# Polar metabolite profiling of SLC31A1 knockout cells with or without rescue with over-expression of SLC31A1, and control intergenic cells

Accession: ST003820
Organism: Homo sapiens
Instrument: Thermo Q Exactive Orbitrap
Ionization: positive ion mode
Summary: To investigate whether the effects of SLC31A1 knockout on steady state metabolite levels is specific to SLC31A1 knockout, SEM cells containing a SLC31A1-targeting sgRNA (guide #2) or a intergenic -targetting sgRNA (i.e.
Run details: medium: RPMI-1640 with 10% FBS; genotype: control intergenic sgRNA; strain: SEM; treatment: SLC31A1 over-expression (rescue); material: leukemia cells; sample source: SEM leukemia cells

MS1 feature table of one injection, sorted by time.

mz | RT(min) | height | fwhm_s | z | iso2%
424.186 | 6.23 | 3.2e5 | 25 | - | -
172.097 | 6.23 | 3.1e5 | 18 | - | -
133.072 | 6.26 | 2.9e6 | 10 | - | -
102.128 | 6.26 | 7.3e5 | 13 | - | -
172.108 | 6.26 | 6.3e5 | 35 | - | -
160.108 | 6.26 | 5.7e5 | 16 | - | -
187.119 | 6.26 | 4.3e5 | 40 | - | -
168.124 | 6.26 | 3.7e5 | 48 | - | -
98.060 | 6.26 | 3.6e5 | 22 | - | -
256.132 | 6.26 | 3.5e5 | 16 | - | -
113.964 | 6.26 | 3.2e5 | 13 | - | -
99.079 | 6.29 | 2.1e6 | 8 | - | -
241.028 | 6.29 | 1.5e6 | 11 | - | -
112.063 | 6.29 | 3.2e5 | 10 | - | -
135.079 | 6.31 | 2.2e6 | 21 | - | -
73.076 | 6.34 | 3.1e6 | 14 | - | -
102.066 | 6.34 | 2.0e6 | 14 | - | -
118.123 | 6.34 | 1.7e6 | 8 | - | -
115.123 | 6.34 | 9.1e5 | 22 | - | -
130.134 | 6.34 | 8.1e5 | 18 | - | -
72.081 | 6.34 | 7.5e5 | 32 | - | -
72.044 | 6.34 | 6.6e5 | 29 | - | -
102.074 | 6.34 | 4.7e5 | 26 | - | -
103.050 | 6.34 | 4.5e5 | 38 | - | -
132.113 | 6.34 | 4.5e5 | 19 | - | -
86.071 | 6.34 | 4.4e5 | 26 | - | -
104.067 | 6.34 | 4.2e5 | 19 | - | -
91.050 | 6.34 | 4.1e5 | 19 | - | -
131.101 | 6.34 | 4.0e5 | 41 | - | -
88.088 | 6.34 | 3.9e5 | 34 | - | -
105.066 | 6.34 | 3.2e5 | 22 | - | -
74.096 | 6.37 | 2.8e6 | 11 | - | -
89.071 | 6.37 | 2.2e6 | 41 | - | -
131.082 | 6.37 | 1.5e6 | 10 | - | -
116.082 | 6.37 | 1.1e6 | 10 | - | -
145.072 | 6.37 | 9.9e5 | 14 | - | -
146.092 | 6.37 | 8.8e5 | 30 | - | -
109.063 | 6.37 | 8.7e5 | 18 | - | -
124.092 | 6.37 | 8.6e5 | 37 | - | -
75.055 | 6.37 | 8.1e5 | 21 | - | -
124.051 | 6.37 | 6.7e5 | 27 | - | -
130.061 | 6.37 | 6.1e5 | 8 | - | -
158.068 | 6.37 | 6.1e5 | 14 | - | -
104.053 | 6.37 | 6.0e5 | 19 | - | -
132.077 | 6.37 | 4.5e5 | 14 | - | -
155.069 | 6.37 | 4.0e5 | 18 | - | -
157.072 | 6.37 | 3.4e5 | 27 | - | -
88.051 | 6.37 | 3.4e5 | 6 | - | -
102.055 | 6.39 | 2.4e6 | 11 | - | -
120.066 | 6.42 | 2.1e6 | 13 | - | -
105.074 | 6.45 | 3.0e6 | 16 | - | -
150.113 | 6.48 | 7.7e5 | 6 | - | -
170.118 | 6.48 | 4.6e5 | 18 | - | -
119.082 | 6.50 | 3.5e6 | 11 | - | -
130.123 | 6.50 | 2.0e6 | 16 | - | -
102.091 | 6.50 | 1.0e6 | 14 | - | -
104.107 | 6.50 | 6.4e5 | 13 | - | -
104.074 | 6.50 | 5.1e5 | 26 | - | -
94.053 | 6.50 | 4.8e5 | 6 | - | -
186.160 | 6.50 | 4.5e5 | 16 | - | -
105.068 | 6.50 | 3.2e5 | 14 | - | -
204.134 | 6.58 | 3.1e5 | 13 | - | -
200.201 | 6.61 | 3.8e5 | 51 | - | -
188.103 | 6.61 | 3.7e5 | 29 | - | -
123.055 | 6.63 | 2.0e6 | 18 | - | -
495.158 | 6.63 | 1.1e6 | 6 | - | -
370.164 | 6.63 | 8.7e5 | 16 | - | -
146.118 | 6.63 | 5.6e5 | 21 | - | -
158.154 | 6.69 | 1.7e6 | 30 | - | -
185.092 | 6.69 | 7.3e5 | 25 | - | -
184.072 | 6.69 | 5.6e5 | 32 | - | -
180.124 | 6.74 | 1.3e6 | 14 | - | -
194.104 | 6.74 | 9.8e5 | 14 | - | -
814.935 | 6.74 | 5.4e5 | 18 | - | -
836.916 | 6.74 | 3.7e5 | 11 | - | -
309.065 | 6.77 | 3.6e6 | 8 | 1 | -
102.066 | 6.77 | 1.6e6 | 13 | - | -
242.284 | 6.77 | 1.4e6 | 11 | - | -
209.104 | 6.77 | 8.2e5 | 10 | - | -
142.061 | 6.77 | 7.5e5 | 19 | - | -
412.129 | 6.77 | 7.3e5 | 8 | - | -
295.050 | 6.77 | 7.0e5 | 18 | - | -
342.203 | 6.77 | 6.9e5 | 13 | - | -
284.197 | 6.77 | 5.7e5 | 11 | - | -
400.245 | 6.77 | 5.7e5 | 10 | - | -
788.617 | 6.77 | 5.6e5 | 16 | - | -
711.132 | 6.77 | 5.5e5 | 19 | - | -
232.119 | 6.77 | 5.5e5 | 35 | - | -
205.104 | 6.77 | 5.2e5 | 11 | - | -
646.024 | 6.77 | 4.7e5 | 22 | - | -
294.054 | 6.77 | 4.5e5 | 22 | - | -
256.166 | 6.77 | 4.5e5 | 19 | - | -
181.072 | 6.77 | 4.2e5 | 27 | - | -
228.124 | 6.77 | 4.0e5 | 11 | - | -
250.130 | 6.77 | 3.9e5 | 16 | - | -
248.114 | 6.77 | 3.7e5 | 11 | - | -
236.114 | 6.77 | 3.7e5 | 30 | - | -
192.088 | 6.77 | 3.6e5 | 43 | - | -
187.098 | 6.77 | 3.6e5 | 19 | - | -
270.054 | 6.77 | 3.6e5 | 14 | - | -
